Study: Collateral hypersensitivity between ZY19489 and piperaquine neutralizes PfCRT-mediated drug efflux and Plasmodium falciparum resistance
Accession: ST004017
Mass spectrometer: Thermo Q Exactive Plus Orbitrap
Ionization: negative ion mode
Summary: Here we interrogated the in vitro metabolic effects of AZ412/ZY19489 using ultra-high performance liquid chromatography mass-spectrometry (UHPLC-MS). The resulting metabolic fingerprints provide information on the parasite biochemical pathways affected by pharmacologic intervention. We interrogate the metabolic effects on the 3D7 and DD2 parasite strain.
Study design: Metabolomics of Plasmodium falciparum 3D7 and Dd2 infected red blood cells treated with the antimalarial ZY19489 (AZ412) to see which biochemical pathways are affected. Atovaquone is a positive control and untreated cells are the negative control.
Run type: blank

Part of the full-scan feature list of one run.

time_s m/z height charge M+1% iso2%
17 219.144 1.0e5 - - -
19 87.046 6.4e4 - - -
38 219.144 8.1e4 - - -
49 300.128 5.1e4 - - -
52 201.026 1.3e5 - - -
54 284.991 9.5e4 - - -
56 299.007 3.4e5 1 9 -
56 127.002 2.9e5 1 5 -
56 381.010 1.2e5 1 9 -
57 305.024 3.5e5 1 7 -
57 209.005 1.7e5 - - -
57 169.049 1.4e5 1 10 -
57 291.008 1.3e5 - - -
57 387.027 9.3e4 - - -
57 373.012 7.1e4 - - -
57 225.114 5.2e4 - - -
57 366.995 4.9e4 - - -
59 156.991 2.6e5 - - -
66 300.128 1.0e5 - - -
72 324.204 4.9e4 - - -
75 160.936 2.1e5 - - -
76 159.939 5.7e4 - - -
78 219.144 8.7e4 - - -
80 217.049 4.4e5 - - -
80 181.067 2.3e5 - - -
81 181.046 1.1e5 - - -
81 181.006 1.0e5 - - -
81 340.199 9.6e4 - - -
81 181.100 8.3e4 - - -
81 181.137 7.6e4 - - -
81 181.115 6.2e4 - - -
82 116.929 3.1e5 - - -
82 323.097 2.7e5 1 14 -
83 89.024 2.0e5 - - -
83 257.088 1.3e5 1 14 -
83 269.125 1.0e5 - - -
83 273.083 7.8e4 - - -
83 399.083 6.6e4 - - -
83 323.172 5.7e4 - - -
83 341.183 8.3e4 - - -
83 285.120 6.4e4 - - -
83 181.420 5.4e4 - - -
84 180.724 1.3e5 3 55 -
84 339.062 8.3e4 - - -
84 228.073 1.4e5 - - -
84 339.203 9.2e4 - - -
84 309.212 7.6e4 - - -
85 181.075 4.1e5 1 6 -
85 181.098 2.0e5 - - -
85 181.054 1.6e5 - - -
85 207.069 1.1e5 - - -
85 263.075 8.0e4 - - -
85 181.116 7.3e4 - - -
85 389.148 5.3e4 - - -
85 408.225 4.9e4 - - -
85 271.104 1.6e5 - - -
85 181.058 8.1e4 - - -
85 371.144 7.0e4 - - -
85 416.063 6.5e4 - - -
85 279.049 6.5e4 - - -
86 181.069 3.4e5 - - -
86 228.081 1.6e5 1 22 -
86 181.087 9.1e4 - - -
86 181.085 7.8e4 - - -
87 182.077 6.7e4 - - -
88 244.068 3.0e5 - - -
88 181.047 1.1e5 - - -
88 130.944 6.5e4 - - -
88 281.106 2.2e5 1 11 -
88 280.109 5.3e4 - - -
90 151.061 3.3e5 1 6 -
91 191.074 5.5e4 - - -
91 357.157 7.0e4 - - -
97 89.024 2.4e5 - - -
97 85.029 6.0e4 - - -
99 171.043 6.2e4 - - -
100 250.130 6.5e4 - - -
101 209.067 4.1e5 1 8 -
101 248.187 1.6e5 - - -
101 199.038 1.0e5 - - -
101 308.209 4.5e5 - - -
114 234.135 2.2e5 - - -
114 239.129 6.7e4 - - -
116 225.099 3.4e5 1 8 -
116 165.077 2.9e5 1 7 -
116 300.128 9.5e4 - - -
116 211.083 7.9e4 - - -
121 266.162 1.0e5 - - -
123 252.146 6.8e4 - - -
135 87.045 6.2e4 - - -
153 219.144 6.8e4 - - -
175 219.144 6.9e4 - - -
182 239.129 5.9e4 1 21 -
195 219.144 7.7e4 - - -
197 239.129 6.7e4 - - -
200 219.144 6.5e4 - - -
204 239.033 1.3e5 1 10 -
204 225.018 6.8e4 - - -
222 254.117 7.0e4 - - -
229 219.144 6.9e4 - - -
